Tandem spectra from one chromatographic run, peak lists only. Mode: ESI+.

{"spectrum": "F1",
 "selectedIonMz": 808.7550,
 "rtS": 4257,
 "mass_to_charge": [791.7614, 790.8662, 766.7891, 749.5216, 696.6420, 646.7299, 563.4928, 559.7924, 553.5427, 551.5570, 537.6108, 535.5298, 523.4802, 522.6254, 510.5026, 487.3606, 473.4548, 184.0082],
 "RelativeIntensity": [999, 717, 130, 256, 147, 150, 388, 176, 160, 353, 473, 725, 384, 125, 150, 136, 136, 150]}

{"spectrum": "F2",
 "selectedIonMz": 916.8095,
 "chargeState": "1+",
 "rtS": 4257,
 "mass_to_charge": [900.0210, 898.8086, 799.5717, 675.6732, 674.6594, 661.6080, 649.3337, 635.5781, 633.7158, 620.6517, 618.4342, 617.6275, 616.6870, 615.6106, 589.3830, 588.4327, 585.5933, 578.5499],
 "RelativeIntensity": [999, 441, 202, 224, 207, 327, 394, 288, 430, 169, 262, 296, 206, 186, 216, 174, 269, 202]}

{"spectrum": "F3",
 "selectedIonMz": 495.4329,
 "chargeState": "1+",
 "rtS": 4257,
 "mass_to_charge": [495.4321, 440.2124, 439.1962, 383.1358, 327.0727, 289.9122, 239.2336, 211.2022, 193.1928, 183.1712, 165.1614, 151.1459, 137.1303, 123.1150, 111.1147, 109.0996, 97.0998, 95.0842],
 "RelativeIntensity": [876, 20, 492, 378, 86, 23, 93, 97, 32, 242, 69, 38, 118, 283, 95, 675, 205, 999]}

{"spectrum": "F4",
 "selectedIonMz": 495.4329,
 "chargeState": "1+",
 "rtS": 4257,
 "mass_to_charge": [440.1882, 439.1890, 383.1500, 295.3473, 239.2210, 221.2795, 211.1231, 183.1128, 165.0785, 151.1588, 137.0534, 123.1111, 111.1009, 109.0898],
 "RelativeIntensity": [266, 999, 46, 24, 382, 68, 178, 434, 49, 32, 84, 140, 80, 141]}

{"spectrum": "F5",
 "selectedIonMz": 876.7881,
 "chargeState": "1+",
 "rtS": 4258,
 "mass_to_charge": [603.5250, 577.5099, 549.4802, 339.2838, 313.2680, 265.2486, 247.2383, 239.2333, 151.1459, 149.1301, 137.1301, 135.1149, 123.1150, 121.0994, 111.1154, 109.0996, 97.0999, 95.0843],
 "RelativeIntensity": [415, 999, 29, 34, 20, 157, 49, 53, 20, 29, 26, 51, 55, 47, 29, 98, 61, 126]}

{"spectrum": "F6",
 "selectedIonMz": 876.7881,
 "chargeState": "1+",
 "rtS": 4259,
 "mass_to_charge": [859.8248, 603.5411, 577.5154, 549.5320],
 "RelativeIntensity": [165, 346, 999, 31]}

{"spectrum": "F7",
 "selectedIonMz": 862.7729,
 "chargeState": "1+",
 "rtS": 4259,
 "mass_to_charge": [603.5241, 591.5247, 589.5094, 577.5096, 575.4939, 565.5101, 563.4936, 561.4789, 551.4932, 549.4780, 313.2679, 265.2485, 135.1146, 123.1151, 121.0994, 109.0997, 97.0998, 95.0842],
 "RelativeIntensity": [127, 244, 990, 711, 300, 319, 999, 137, 178, 133, 145, 138, 163, 182, 161, 241, 168, 386]}

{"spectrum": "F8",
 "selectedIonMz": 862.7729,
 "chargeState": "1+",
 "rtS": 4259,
 "mass_to_charge": [845.8884, 845.0786, 802.9758, 617.5132, 606.5206, 605.7570, 603.5764, 591.6862, 590.7766, 589.6011, 577.4810, 575.5856, 565.6324, 563.5148, 561.7656, 551.6299, 549.5521, 537.6295],
 "RelativeIntensity": [287, 79, 31, 24, 55, 122, 106, 209, 26, 559, 481, 277, 314, 999, 69, 186, 97, 48]}

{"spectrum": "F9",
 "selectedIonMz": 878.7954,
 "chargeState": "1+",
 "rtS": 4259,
 "mass_to_charge": [605.5308, 604.5285, 603.5256, 579.5157, 578.5132, 577.5096, 266.2520, 265.2484, 248.2385, 239.2325, 184.0703, 135.1145, 123.1148, 121.0995, 111.1156, 109.0997, 97.0998, 95.0843],
 "RelativeIntensity": [463, 354, 76, 915, 999, 255, 169, 158, 56, 57, 366, 84, 77, 56, 58, 155, 95, 207]}

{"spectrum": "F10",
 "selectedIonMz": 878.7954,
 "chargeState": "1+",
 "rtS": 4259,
 "mass_to_charge": [861.8357, 860.8945, 605.5779, 604.6141, 603.6608, 579.5948, 578.6667, 577.6177, 551.6539, 550.6311],
 "RelativeIntensity": [326, 51, 365, 316, 87, 917, 999, 312, 23, 25]}

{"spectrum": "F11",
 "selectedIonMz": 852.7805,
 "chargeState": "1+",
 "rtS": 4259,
 "mass_to_charge": [579.5157, 578.5139, 577.5113, 553.5006, 552.4971, 551.4958, 400.9924, 266.2500, 265.2477, 240.2355, 239.2323, 184.0702, 137.1314, 123.1151, 109.0996, 97.0998, 96.0874, 95.0843],
 "RelativeIntensity": [999, 859, 187, 437, 532, 167, 47, 61, 84, 91, 98, 294, 78, 66, 150, 90, 70, 212]}

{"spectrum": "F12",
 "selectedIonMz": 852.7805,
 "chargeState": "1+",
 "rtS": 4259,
 "mass_to_charge": [835.8069, 607.6162, 606.6462, 579.5637, 578.6016, 577.6465, 553.5813, 552.6141, 551.6208, 550.6348, 525.5817, 524.5734],
 "RelativeIntensity": [194, 62, 41, 999, 839, 228, 598, 582, 226, 38, 30, 40]}

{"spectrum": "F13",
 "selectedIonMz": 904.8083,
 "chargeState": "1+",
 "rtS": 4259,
 "mass_to_charge": [605.5317, 604.5295, 603.5239, 265.2490, 184.0703, 149.1302, 136.1179, 135.1148, 123.1150, 121.0994, 111.1152, 110.1028, 109.0997, 107.0839, 97.0999, 96.0875, 95.0842, 93.0685],
 "RelativeIntensity": [450, 418, 112, 188, 999, 107, 108, 260, 123, 285, 113, 120, 373, 137, 261, 141, 583, 157]}

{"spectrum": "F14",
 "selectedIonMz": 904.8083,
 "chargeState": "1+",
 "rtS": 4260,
 "mass_to_charge": [887.8781, 886.8647, 649.5941, 606.2953, 605.5666, 604.6093, 603.6392, 592.6191, 591.6273, 577.5724, 566.6132, 565.6421, 564.7236, 563.6351, 538.6425, 537.5264],
 "RelativeIntensity": [397, 21, 30, 38, 999, 899, 277, 109, 57, 25, 129, 111, 27, 20, 41, 34]}

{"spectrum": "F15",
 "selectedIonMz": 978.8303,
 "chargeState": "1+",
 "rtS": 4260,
 "mass_to_charge": [962.7144, 961.8905, 961.2504, 943.9086, 918.8500, 681.6799, 679.6142, 655.7074, 653.6383, 651.6543, 633.7438, 632.6177, 631.6704, 629.5997, 603.6000, 601.5824, 574.5646, 313.3166],
 "RelativeIntensity": [46, 999, 102, 47, 26, 52, 340, 45, 59, 142, 46, 26, 175, 141, 75, 44, 43, 22]}

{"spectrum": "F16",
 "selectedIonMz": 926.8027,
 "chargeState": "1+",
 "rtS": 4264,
 "mass_to_charge": [653.5386, 627.5252, 625.5089, 605.5414, 341.2999, 339.2840, 269.2220, 203.1763, 135.1148, 133.0991, 131.0837, 121.0994, 119.0839, 117.0683, 109.0997, 105.0684, 95.0843, 91.0530],
 "RelativeIntensity": [175, 309, 337, 999, 361, 366, 207, 545, 185, 259, 188, 245, 294, 170, 291, 243, 356, 237]}

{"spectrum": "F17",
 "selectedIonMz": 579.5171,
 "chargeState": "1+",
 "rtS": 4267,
 "mass_to_charge": [579.5184, 266.2523, 265.2488, 239.2332, 149.1303, 137.1305, 136.1183, 135.1149, 123.1152, 122.1029, 121.0995, 111.1154, 110.1031, 109.0998, 98.1033, 97.0999, 96.0876, 95.0843],
 "RelativeIntensity": [439, 143, 134, 110, 137, 133, 133, 293, 311, 113, 311, 186, 208, 682, 118, 440, 274, 999]}

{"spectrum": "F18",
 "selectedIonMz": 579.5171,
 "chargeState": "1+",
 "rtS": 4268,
 "mass_to_charge": [505.4600, 504.6095, 323.3051, 322.3483, 321.3163, 314.3669, 267.2101, 266.2090, 265.2150, 248.2016, 247.2195, 241.2520, 240.2058, 239.1984, 149.1570, 137.1217, 134.9893, 123.0111],
 "RelativeIntensity": [210, 99, 155, 281, 144, 220, 611, 999, 928, 208, 187, 195, 457, 508, 87, 95, 89, 119]}

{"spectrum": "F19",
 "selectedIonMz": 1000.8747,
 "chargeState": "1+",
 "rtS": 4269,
 "mass_to_charge": [995.2644, 985.0219, 983.5636, 982.3645, 895.1093, 861.2162, 744.9423, 718.5610, 682.9214, 577.5327],
 "RelativeIntensity": [203, 143, 999, 231, 418, 137, 245, 133, 342, 174]}

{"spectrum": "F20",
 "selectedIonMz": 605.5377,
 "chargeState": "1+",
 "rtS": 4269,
 "mass_to_charge": [605.5368, 266.2523, 265.2488, 247.2385, 149.1303, 136.1183, 135.1149, 123.1152, 122.1028, 121.0995, 111.1153, 110.1030, 109.0998, 107.0841, 97.0999, 96.0876, 95.0843, 93.0687],
 "RelativeIntensity": [897, 233, 290, 147, 264, 185, 526, 310, 175, 562, 267, 147, 689, 177, 563, 199, 999, 166]}

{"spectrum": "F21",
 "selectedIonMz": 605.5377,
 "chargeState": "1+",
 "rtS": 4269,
 "mass_to_charge": [549.6352, 531.5667, 530.6129, 341.2950, 340.3221, 339.3759, 323.3251, 322.2996, 321.3048, 293.2870, 267.2540, 266.2522, 265.2537, 249.2329, 248.2370, 247.2279, 149.0766, 135.0955],
 "RelativeIntensity": [69, 250, 169, 124, 217, 117, 105, 260, 245, 112, 371, 879, 999, 62, 224, 231, 84, 126]}

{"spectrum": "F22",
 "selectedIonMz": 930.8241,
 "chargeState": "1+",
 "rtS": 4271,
 "mass_to_charge": [633.5637, 632.5592, 631.5475, 630.5438, 629.5362, 605.5302, 604.5283, 603.5186, 602.5123, 266.2522, 265.2495, 149.1303, 135.1149, 123.1151, 121.0996, 109.0997, 97.0998, 95.0843],
 "RelativeIntensity": [262, 173, 999, 835, 177, 363, 356, 305, 239, 158, 186, 119, 194, 113, 178, 282, 150, 387]}

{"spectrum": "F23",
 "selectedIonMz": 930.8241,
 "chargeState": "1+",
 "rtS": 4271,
 "mass_to_charge": [913.8931, 912.9740, 895.8589, 658.6207, 647.6299, 633.7104, 632.6290, 631.6295, 630.6111, 629.6621, 627.7291, 607.6521, 605.6017, 604.6107, 603.5908, 602.5692, 601.5975, 576.6380],
 "RelativeIntensity": [999, 48, 111, 26, 36, 165, 156, 746, 669, 188, 29, 32, 230, 229, 303, 205, 42, 24]}

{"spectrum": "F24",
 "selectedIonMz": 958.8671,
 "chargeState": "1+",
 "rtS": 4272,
 "mass_to_charge": [958.8723, 941.2340, 940.0387, 916.7600, 677.6945, 676.6658, 675.5618, 674.5298, 673.7177, 654.5881, 650.8404, 631.7598, 628.6213, 621.6934, 606.3912, 578.6207, 577.5254, 551.4151],
 "RelativeIntensity": [999, 75, 54, 60, 81, 153, 173, 121, 122, 55, 58, 39, 53, 43, 49, 42, 72, 91]}

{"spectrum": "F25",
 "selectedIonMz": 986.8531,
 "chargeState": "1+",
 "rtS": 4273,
 "mass_to_charge": [968.7262, 968.0222, 958.1947, 927.4028, 926.0491, 859.4656, 755.8557, 753.4919, 746.5151, 733.7427, 701.9374, 649.5505, 603.6987, 601.4069, 543.5270, 532.4174, 437.8342, 350.1444],
 "RelativeIntensity": [119, 999, 396, 121, 126, 122, 115, 170, 271, 225, 319, 222, 173, 267, 354, 176, 195, 133]}

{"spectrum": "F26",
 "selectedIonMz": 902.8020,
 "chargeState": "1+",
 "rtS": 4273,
 "mass_to_charge": [629.5414, 605.5407, 603.5252, 601.5102, 577.5095, 575.4948, 339.2834, 265.2484, 247.2381, 151.1460, 149.1301, 135.1148, 123.1149, 121.0994, 111.1153, 109.0997, 97.0999, 95.0843],
 "RelativeIntensity": [77, 76, 999, 63, 71, 54, 41, 166, 50, 27, 41, 85, 40, 75, 34, 89, 55, 117]}

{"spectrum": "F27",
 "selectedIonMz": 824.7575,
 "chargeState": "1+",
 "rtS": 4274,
 "mass_to_charge": [799.5759, 788.9755, 642.3164, 538.5696, 473.3319, 433.3831],
 "RelativeIntensity": [999, 307, 669, 138, 498, 242]}

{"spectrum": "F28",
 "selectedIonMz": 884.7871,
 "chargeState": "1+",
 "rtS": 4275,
 "mass_to_charge": [868.0544, 866.6598, 826.8285, 741.6038, 703.7916, 631.8273, 629.6405, 627.8357, 626.5686, 625.5184, 603.6347, 602.6281, 601.5706, 600.6973, 599.6410, 579.5881, 573.5816, 547.4763],
 "RelativeIntensity": [161, 238, 187, 121, 148, 158, 440, 462, 362, 212, 999, 190, 754, 350, 248, 113, 142, 124]}

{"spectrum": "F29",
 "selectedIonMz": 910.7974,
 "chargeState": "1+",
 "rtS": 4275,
 "mass_to_charge": [902.9052, 874.4163, 860.5771, 774.0322, 726.3123, 628.5244, 627.5131, 626.5162, 609.6836, 606.5353, 586.1829, 313.2480, 249.2137, 230.7676, 193.1308, 184.0697, 177.1721, 95.0845],
 "RelativeIntensity": [111, 133, 110, 116, 111, 230, 285, 195, 108, 216, 145, 118, 114, 116, 130, 999, 104, 116]}

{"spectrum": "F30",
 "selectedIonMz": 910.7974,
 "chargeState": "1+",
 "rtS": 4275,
 "mass_to_charge": [893.9226, 892.9120, 654.5790, 653.5490, 652.6997, 629.7254, 628.6206, 627.5643, 626.6027, 625.6418, 624.8693, 606.6132, 605.6064, 604.6266, 601.6236, 600.6859, 599.5415, 565.7169],
 "RelativeIntensity": [219, 329, 94, 76, 106, 295, 394, 999, 889, 389, 94, 67, 156, 41, 200, 66, 59, 61]}

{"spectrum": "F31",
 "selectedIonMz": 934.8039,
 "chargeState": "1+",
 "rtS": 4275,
 "mass_to_charge": [917.8698, 916.9563, 900.0116, 654.6077, 653.6018, 652.6393, 651.5802, 649.6171, 635.6201, 627.7211, 626.6404, 625.6151, 624.6315, 623.5699, 613.6406, 589.6143, 587.7446, 585.6666],
 "RelativeIntensity": [999, 52, 56, 82, 157, 223, 566, 63, 177, 35, 81, 127, 84, 93, 48, 913, 46, 37]}

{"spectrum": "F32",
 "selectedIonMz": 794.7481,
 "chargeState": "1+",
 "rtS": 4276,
 "mass_to_charge": [778.5540, 777.7975, 776.8097, 761.7405, 682.7538, 621.4183, 607.9833, 538.8572, 512.4675, 452.3961, 315.2837],
 "RelativeIntensity": [999, 270, 352, 223, 458, 296, 427, 456, 579, 466, 289]}

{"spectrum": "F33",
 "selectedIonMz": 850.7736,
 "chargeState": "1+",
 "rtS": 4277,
 "mass_to_charge": [835.2457, 833.8546, 605.6982, 579.6475, 577.5679, 552.2659, 551.4807, 549.6145],
 "RelativeIntensity": [28, 102, 48, 101, 999, 33, 815, 232]}

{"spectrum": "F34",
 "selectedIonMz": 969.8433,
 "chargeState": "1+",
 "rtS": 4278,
 "mass_to_charge": [953.0120, 952.1388, 950.9963, 939.2842, 928.8588, 927.2505, 903.7341, 877.1367, 763.6807, 730.8026, 713.7488, 712.1654, 701.4186, 687.2034, 671.8246, 569.5261, 489.6989, 441.2773],
 "RelativeIntensity": [153, 982, 999, 196, 269, 268, 162, 152, 184, 148, 314, 269, 171, 180, 148, 169, 214, 184]}

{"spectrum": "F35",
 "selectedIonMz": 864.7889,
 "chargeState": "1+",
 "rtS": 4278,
 "mass_to_charge": [592.5283, 591.5265, 578.5135, 577.5092, 566.5128, 565.5103, 537.5188, 313.2675, 311.2321, 293.2223, 283.2375, 269.2218, 227.1759, 213.1606, 123.1150, 109.0996, 97.1000, 95.0842],
 "RelativeIntensity": [354, 165, 359, 166, 417, 190, 150, 73, 999, 208, 99, 124, 100, 122, 90, 144, 107, 196]}

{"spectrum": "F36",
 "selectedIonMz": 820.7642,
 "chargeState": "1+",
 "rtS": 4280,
 "mass_to_charge": [803.8496, 798.2208, 793.7542, 789.2582, 760.7131, 748.5454, 697.2776, 695.7618, 629.3146, 603.5363, 581.3333, 552.1934, 549.4777, 548.3956, 547.4331, 454.5300, 416.9318],
 "RelativeIntensity": [324, 197, 76, 999, 208, 87, 244, 418, 78, 247, 117, 339, 227, 145, 195, 208, 197]}

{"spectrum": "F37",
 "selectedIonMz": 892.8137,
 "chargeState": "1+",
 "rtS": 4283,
 "mass_to_charge": [619.5474, 618.5444, 605.5301, 604.5290, 593.5316, 592.5280, 591.5233, 579.5153, 578.5127, 312.2356, 311.2320, 293.2212, 265.2479, 135.1149, 121.0994, 109.0995, 97.0998, 95.0842],
 "RelativeIntensity": [455, 335, 316, 256, 999, 998, 338, 479, 409, 492, 788, 217, 204, 185, 209, 280, 228, 428]}

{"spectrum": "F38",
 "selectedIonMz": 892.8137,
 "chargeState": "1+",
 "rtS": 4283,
 "mass_to_charge": [875.9011, 874.9501, 652.6912, 650.6434, 649.6658, 619.6422, 610.6487, 609.5729, 593.6970, 592.6340, 578.6755, 564.6157, 563.6215, 339.3209, 313.2726, 312.2894, 311.2410, 293.1713],
 "RelativeIntensity": [69, 96, 116, 141, 134, 73, 341, 180, 148, 106, 53, 999, 522, 67, 49, 232, 296, 129]}

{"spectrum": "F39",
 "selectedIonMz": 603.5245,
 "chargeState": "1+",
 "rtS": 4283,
 "mass_to_charge": [603.5255, 265.2490, 263.2332, 247.2385, 165.1614, 163.1459, 151.1459, 149.1303, 137.1305, 135.1149, 123.1152, 121.0995, 111.1153, 109.0998, 107.0842, 97.1000, 95.0844, 93.0687],
 "RelativeIntensity": [999, 279, 88, 171, 76, 106, 84, 222, 128, 438, 295, 470, 176, 590, 167, 376, 815, 165]}

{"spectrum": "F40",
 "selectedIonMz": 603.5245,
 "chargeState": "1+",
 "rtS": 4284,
 "mass_to_charge": [547.6037, 529.5872, 347.2792, 341.2934, 339.2601, 321.2556, 319.2461, 313.2756, 291.2534, 273.2124, 267.2956, 265.1866, 263.2031, 247.2147, 245.1836, 163.1516, 149.1369, 135.0342],
 "RelativeIntensity": [77, 274, 149, 196, 570, 236, 383, 266, 90, 72, 84, 999, 224, 226, 110, 68, 80, 74]}

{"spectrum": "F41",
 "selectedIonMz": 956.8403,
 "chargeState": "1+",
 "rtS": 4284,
 "mass_to_charge": [939.8550, 938.7711, 921.9833, 659.6389, 658.5973, 657.6101, 656.6189, 655.6337, 633.7064, 632.7216, 631.5837, 630.6213, 629.6826, 628.5796, 627.6432, 605.6198, 604.6796, 603.6320],
 "RelativeIntensity": [999, 82, 76, 54, 49, 238, 187, 66, 51, 58, 100, 51, 80, 69, 42, 59, 50, 49]}

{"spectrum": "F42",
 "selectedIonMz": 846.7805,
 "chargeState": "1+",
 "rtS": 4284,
 "mass_to_charge": [828.6873, 819.7104, 595.4961, 590.5623, 571.1310, 535.0631, 507.5474, 496.0807, 490.0687, 341.9540],
 "RelativeIntensity": [274, 555, 927, 999, 164, 390, 809, 373, 811, 206]}

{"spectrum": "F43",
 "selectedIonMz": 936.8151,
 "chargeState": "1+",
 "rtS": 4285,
 "mass_to_charge": [919.8920, 919.1896, 918.3782, 679.7424, 655.6191, 654.6653, 653.6467, 652.5986, 651.6374, 650.6575, 637.5244, 628.6625, 627.6429, 626.6141, 591.5864, 590.6678, 589.6077, 311.2964],
 "RelativeIntensity": [999, 109, 41, 78, 89, 62, 171, 159, 117, 48, 63, 42, 73, 46, 157, 141, 167, 42]}

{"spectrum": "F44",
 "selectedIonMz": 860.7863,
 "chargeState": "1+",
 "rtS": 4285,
 "mass_to_charge": [795.3927, 721.5908, 575.5009, 350.7688, 334.3072, 186.0748, 185.0737, 184.0704, 135.1149, 124.9971, 123.1149, 109.0999, 97.1010, 95.0845],
 "RelativeIntensity": [21, 22, 20, 23, 21, 121, 157, 999, 36, 27, 24, 39, 30, 55]}

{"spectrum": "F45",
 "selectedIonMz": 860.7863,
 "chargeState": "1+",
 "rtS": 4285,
 "mass_to_charge": [842.9791, 819.7401, 797.9449, 766.7722, 620.1331, 578.4491, 572.7446, 550.8391, 548.4666, 530.5897, 529.4237, 313.2779],
 "RelativeIntensity": [581, 587, 184, 184, 455, 510, 248, 416, 376, 999, 769, 756]}

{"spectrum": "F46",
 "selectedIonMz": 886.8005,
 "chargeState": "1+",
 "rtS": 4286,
 "mass_to_charge": [630.5442, 602.5128, 601.5099, 574.5200, 556.5075, 546.4889, 545.4807, 528.4758, 527.4711, 313.2671, 290.2498, 289.2485, 184.0703, 123.1154, 111.1149, 109.0997, 97.0999, 95.0842],
 "RelativeIntensity": [57, 53, 37, 57, 55, 85, 65, 56, 46, 48, 41, 88, 999, 74, 37, 103, 69, 130]}

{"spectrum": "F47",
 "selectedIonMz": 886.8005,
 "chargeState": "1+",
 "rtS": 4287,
 "mass_to_charge": [869.8745, 868.9122, 631.9207, 630.5855, 629.5561, 618.7025, 604.6619, 603.5948, 602.5365, 601.5461, 584.6620, 574.6813, 573.6353, 556.6435, 546.5408, 528.6456, 527.5577, 313.2846],
 "RelativeIntensity": [165, 759, 85, 672, 193, 64, 309, 346, 999, 562, 59, 55, 119, 120, 105, 147, 137, 99]}

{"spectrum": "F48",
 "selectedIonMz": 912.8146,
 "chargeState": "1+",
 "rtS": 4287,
 "mass_to_charge": [894.7822, 656.5579, 630.5439, 628.5276, 627.5243, 572.5035, 556.5025, 554.4931, 341.2999, 290.2518, 289.2481, 184.0703, 135.1150, 123.1152, 121.0997, 109.0997, 97.0999, 95.0842],
 "RelativeIntensity": [148, 281, 155, 494, 303, 253, 139, 169, 174, 197, 350, 999, 196, 160, 229, 331, 145, 445]}

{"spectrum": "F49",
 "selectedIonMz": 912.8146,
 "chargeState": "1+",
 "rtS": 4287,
 "mass_to_charge": [894.8461, 814.8149, 656.6215, 655.6244, 646.6759, 632.6707, 631.5049, 630.5778, 629.6035, 628.6063, 627.6887, 616.7003, 606.7020, 604.5929, 602.5281, 556.5874, 554.6920, 289.2609],
 "RelativeIntensity": [999, 65, 435, 140, 63, 102, 96, 495, 318, 864, 300, 75, 107, 61, 164, 112, 95, 60]}

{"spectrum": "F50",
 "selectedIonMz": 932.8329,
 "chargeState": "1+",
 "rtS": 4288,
 "mass_to_charge": [915.8613, 914.7861, 897.8848, 677.6365, 651.5573, 649.6809, 633.6449, 632.6163, 631.6124, 630.5892, 629.6489, 627.5782, 623.5341, 608.5916, 607.6949, 606.6297, 605.6035, 604.5980],
 "RelativeIntensity": [999, 91, 166, 99, 438, 258, 278, 250, 303, 211, 115, 181, 113, 119, 170, 140, 179, 141]}

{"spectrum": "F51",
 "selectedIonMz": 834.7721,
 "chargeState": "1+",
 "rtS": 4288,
 "mass_to_charge": [817.8635, 816.8936, 791.7971, 776.8109, 775.0546, 773.7703, 704.7660, 694.5205, 624.5525, 577.8547, 563.9037, 552.9547, 537.3893, 521.5874, 480.4279, 433.3342, 356.1817, 186.0593],
 "RelativeIntensity": [677, 625, 370, 351, 572, 366, 549, 807, 718, 999, 300, 307, 363, 325, 473, 502, 518, 758]}

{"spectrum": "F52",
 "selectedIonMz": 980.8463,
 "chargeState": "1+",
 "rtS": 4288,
 "mass_to_charge": [681.5709, 265.2487, 161.1302, 149.1302, 145.0991, 135.1148, 133.0993, 131.0836, 123.1151, 121.0995, 119.0839, 109.0997, 107.0841, 105.0684, 97.0999, 95.0843, 93.0686, 91.0531],
 "RelativeIntensity": [194, 180, 153, 249, 159, 491, 250, 194, 273, 631, 229, 650, 339, 274, 357, 999, 408, 276]}

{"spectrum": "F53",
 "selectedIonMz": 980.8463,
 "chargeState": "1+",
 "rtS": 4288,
 "mass_to_charge": [963.8698, 945.8938, 922.7623, 920.9584, 683.7267, 681.6378, 657.7340, 653.7671, 635.7039, 634.7258, 631.6628, 627.6639, 603.6616, 601.8546, 599.2919, 576.5094, 574.6678, 529.5929],
 "RelativeIntensity": [999, 97, 44, 41, 75, 579, 88, 110, 79, 48, 118, 49, 251, 41, 62, 51, 74, 45]}

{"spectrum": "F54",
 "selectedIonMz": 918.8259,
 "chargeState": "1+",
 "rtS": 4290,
 "mass_to_charge": [633.5631, 619.5471, 618.5441, 617.5406, 605.5314, 604.5284, 603.5246, 590.5121, 266.2520, 265.2477, 149.1302, 135.1147, 123.1149, 121.0996, 109.0997, 97.1000, 96.0874, 95.0843],
 "RelativeIntensity": [132, 999, 881, 225, 492, 403, 101, 110, 158, 196, 108, 167, 105, 187, 225, 201, 107, 337]}

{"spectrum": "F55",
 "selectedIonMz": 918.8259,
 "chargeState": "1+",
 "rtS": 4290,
 "mass_to_charge": [901.8650, 646.6667, 645.6638, 644.6776, 633.7135, 632.8624, 631.7195, 619.5937, 618.6212, 617.5965, 616.5941, 605.5946, 604.5606, 603.6252, 592.5615, 591.6019, 590.6288, 589.5454],
 "RelativeIntensity": [688, 55, 69, 57, 99, 63, 72, 999, 775, 245, 55, 549, 504, 195, 58, 147, 131, 59]}

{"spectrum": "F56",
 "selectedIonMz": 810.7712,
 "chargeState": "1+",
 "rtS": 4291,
 "mass_to_charge": [810.7592, 793.7583, 792.9944, 792.0525, 778.3925, 752.6914, 751.6914, 751.0271, 739.3821, 728.0264, 663.7625, 630.6769, 572.6771, 542.4841, 537.7314, 494.3409, 339.3487, 184.0836],
 "RelativeIntensity": [999, 220, 257, 37, 36, 121, 147, 48, 38, 36, 47, 36, 52, 39, 63, 36, 49, 62]}

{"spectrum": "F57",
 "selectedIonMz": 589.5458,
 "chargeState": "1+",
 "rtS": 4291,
 "mass_to_charge": [323.2881, 265.2487, 251.2333, 247.2382, 163.1458, 151.1456, 149.1301, 137.1303, 135.1148, 125.1306, 123.1150, 121.0994, 111.1152, 109.0996, 107.0841, 97.0999, 95.0843, 93.0686],
 "RelativeIntensity": [33, 107, 53, 55, 59, 61, 116, 66, 230, 88, 133, 275, 495, 299, 83, 999, 447, 73]}

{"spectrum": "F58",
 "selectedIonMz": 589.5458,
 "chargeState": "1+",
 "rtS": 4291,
 "mass_to_charge": [571.5474, 515.4915, 339.3008, 325.3482, 323.3320, 321.2617, 307.2425, 289.2334, 265.2788, 263.2677, 251.1259, 247.1711, 233.2158, 209.1919, 179.0831, 163.0754, 151.1405, 135.0789],
 "RelativeIntensity": [90, 154, 142, 107, 158, 164, 999, 381, 523, 130, 363, 143, 178, 92, 94, 129, 107, 164]}

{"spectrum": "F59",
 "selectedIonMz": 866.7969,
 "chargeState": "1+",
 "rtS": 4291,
 "mass_to_charge": [313.2477, 295.2376, 215.1760, 203.1761, 201.1605, 187.1453, 175.1455, 173.1302, 159.1145, 145.0989, 133.0991, 131.0837, 121.0995, 119.0836, 117.0681, 109.0996, 97.0999, 95.0842],
 "RelativeIntensity": [999, 115, 166, 128, 248, 113, 81, 137, 172, 140, 98, 208, 109, 91, 86, 177, 88, 272]}

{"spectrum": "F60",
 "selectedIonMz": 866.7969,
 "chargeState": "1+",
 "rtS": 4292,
 "mass_to_charge": [849.8513, 639.6351, 627.5652, 625.6560, 611.5148, 599.5853, 594.7289, 593.7371, 592.6289, 585.4989, 581.4996, 565.5800, 563.6877, 537.5913, 535.5592, 369.3896, 313.2885, 287.2812],
 "RelativeIntensity": [123, 41, 179, 215, 433, 33, 93, 51, 33, 70, 42, 33, 74, 999, 45, 42, 269, 43]}

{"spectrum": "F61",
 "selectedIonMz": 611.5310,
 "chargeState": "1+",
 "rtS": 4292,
 "mass_to_charge": [611.5323, 356.0663, 313.2470, 295.2371, 161.1305, 159.1147, 145.0993, 135.1150, 133.0994, 131.0836, 121.0994, 119.0838, 111.1152, 109.0997, 107.0840, 97.0999, 95.0843, 93.0687],
 "RelativeIntensity": [999, 203, 260, 312, 147, 164, 177, 160, 209, 165, 249, 195, 266, 249, 185, 545, 384, 262]}

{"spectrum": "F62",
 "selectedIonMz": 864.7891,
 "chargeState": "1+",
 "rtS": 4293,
 "mass_to_charge": [605.5414, 591.5250, 579.5268, 577.5104, 565.5106, 563.4940, 551.4946, 265.2480, 239.2328, 149.1306, 137.1303, 135.1150, 123.1151, 121.0993, 111.1155, 109.0998, 97.0998, 95.0843],
 "RelativeIntensity": [102, 999, 202, 492, 599, 340, 253, 90, 104, 34, 55, 50, 114, 52, 48, 179, 119, 232]}

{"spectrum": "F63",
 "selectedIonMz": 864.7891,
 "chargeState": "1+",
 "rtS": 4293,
 "mass_to_charge": [847.7937, 619.5862, 605.6411, 593.4396, 591.5511, 579.5787, 577.5515, 565.5640, 563.5444, 551.5548, 549.5123, 537.6308],
 "RelativeIntensity": [170, 48, 131, 34, 999, 348, 650, 818, 423, 339, 34, 60]}

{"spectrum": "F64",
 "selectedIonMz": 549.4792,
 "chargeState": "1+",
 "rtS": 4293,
 "mass_to_charge": [549.4789, 265.2489, 239.2330, 237.2174, 219.2068, 211.2019, 163.1455, 149.1302, 137.1305, 135.1148, 123.1151, 121.0994, 111.1152, 109.0997, 107.0840, 97.0998, 95.0843, 93.0687],
 "RelativeIntensity": [999, 110, 77, 153, 85, 119, 79, 156, 189, 366, 322, 395, 207, 561, 116, 398, 838, 107]}

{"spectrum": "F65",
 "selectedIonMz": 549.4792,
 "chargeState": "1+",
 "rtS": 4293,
 "mass_to_charge": [475.5561, 321.3061, 313.3040, 293.2923, 285.2988, 265.2021, 247.2203, 239.1585, 237.1694, 219.1370, 211.2133, 165.1581, 151.1467, 149.0591, 137.0590, 135.1152, 123.0931, 121.1513],
 "RelativeIntensity": [182, 122, 361, 123, 174, 999, 210, 533, 661, 235, 535, 107, 92, 146, 137, 135, 92, 95]}

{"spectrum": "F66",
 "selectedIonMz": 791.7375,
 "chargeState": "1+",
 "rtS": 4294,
 "mass_to_charge": [686.7290, 647.4944, 516.0687, 488.0819, 257.2436, 229.2127, 184.0703, 167.0783, 117.0899, 111.1151, 109.0991, 103.0744, 97.0999, 95.0843],
 "RelativeIntensity": [50, 58, 61, 60, 586, 999, 385, 55, 76, 391, 84, 96, 511, 188]}

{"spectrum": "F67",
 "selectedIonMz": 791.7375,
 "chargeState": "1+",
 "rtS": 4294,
 "mass_to_charge": [563.6063, 537.6171, 535.5725, 523.5570, 257.2795],
 "RelativeIntensity": [848, 52, 999, 244, 22]}

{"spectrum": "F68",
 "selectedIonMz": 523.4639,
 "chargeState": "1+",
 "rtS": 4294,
 "mass_to_charge": [523.4635, 239.2330, 221.2229, 211.2021, 193.1919, 165.1617, 151.1459, 137.1306, 125.1306, 123.1151, 111.1152, 109.0997, 99.0792, 97.0998, 95.0842],
 "RelativeIntensity": [999, 155, 30, 210, 37, 19, 67, 151, 36, 320, 134, 596, 18, 224, 835]}

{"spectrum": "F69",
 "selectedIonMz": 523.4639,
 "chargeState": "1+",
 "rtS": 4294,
 "mass_to_charge": [270.1110, 239.1509, 221.1993, 211.1264, 169.1644, 137.0717, 123.9417, 123.1376, 121.0619],
 "RelativeIntensity": [43, 999, 151, 967, 46, 229, 36, 239, 43]}

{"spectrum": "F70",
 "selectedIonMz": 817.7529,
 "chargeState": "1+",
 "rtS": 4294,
 "mass_to_charge": [257.2443, 229.2122, 185.0743, 184.0703, 163.1461, 149.1302, 139.1101, 137.1309, 135.1147, 124.9979, 123.1150, 121.0993, 111.1153, 109.0997, 107.0840, 97.0998, 95.0843, 93.0686],
 "RelativeIntensity": [72, 43, 95, 999, 49, 81, 39, 39, 119, 42, 78, 100, 156, 134, 37, 370, 226, 46]}

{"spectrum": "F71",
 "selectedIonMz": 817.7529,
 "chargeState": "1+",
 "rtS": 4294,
 "mass_to_charge": [799.7946, 743.8796, 589.5837, 575.6189, 571.6537, 563.5571, 562.1505, 561.5288, 549.5068, 543.4948, 535.5468, 321.3467, 313.2153, 307.2785, 293.2638, 281.2621, 184.0141],
 "RelativeIntensity": [127, 65, 892, 162, 28, 591, 31, 999, 252, 74, 497, 59, 22, 33, 57, 53, 32]}

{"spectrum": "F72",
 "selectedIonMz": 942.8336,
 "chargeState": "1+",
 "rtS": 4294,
 "mass_to_charge": [657.5686, 645.5719, 643.5555, 629.5405, 617.5409, 615.5253, 603.5253, 601.5090, 589.5100, 265.2484, 149.1302, 135.1147, 123.1151, 121.0994, 111.1153, 109.0997, 97.0999, 95.0842],
 "RelativeIntensity": [115, 328, 999, 371, 295, 244, 311, 183, 103, 220, 119, 213, 162, 245, 105, 287, 188, 424]}

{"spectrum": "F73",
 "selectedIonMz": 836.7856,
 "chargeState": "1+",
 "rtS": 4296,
 "mass_to_charge": [819.8190, 819.1844, 725.7737, 642.9630, 591.6855, 590.6108, 577.5314, 565.5726, 564.5588, 563.6471, 562.6746, 561.6307, 551.5978, 549.6550, 537.6227, 536.5806, 535.6675, 523.5665],
 "RelativeIntensity": [999, 224, 28, 35, 146, 76, 79, 140, 151, 400, 134, 90, 107, 80, 238, 131, 82, 52]}

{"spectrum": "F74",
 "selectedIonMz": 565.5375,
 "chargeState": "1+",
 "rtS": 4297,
 "mass_to_charge": [310.3062, 282.2748, 266.2537, 239.2334, 137.1298, 135.1148, 125.1301, 124.1182, 123.1152, 121.0999, 112.1190, 111.1152, 110.1028, 109.0997, 98.1032, 97.0998, 96.0874, 95.0842],
 "RelativeIntensity": [163, 139, 80, 90, 102, 108, 67, 50, 199, 79, 127, 364, 61, 528, 359, 999, 138, 802]}

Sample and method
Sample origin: Homo sapiens
Instrument: LTQ Orbitrap Velos
Material: cultured lung cells, lipid extract
Treatment: pandemic H1N1 influenza virus (Cal04)
Extract: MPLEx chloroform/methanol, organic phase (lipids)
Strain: Calu-3
Time: 48 h
Method: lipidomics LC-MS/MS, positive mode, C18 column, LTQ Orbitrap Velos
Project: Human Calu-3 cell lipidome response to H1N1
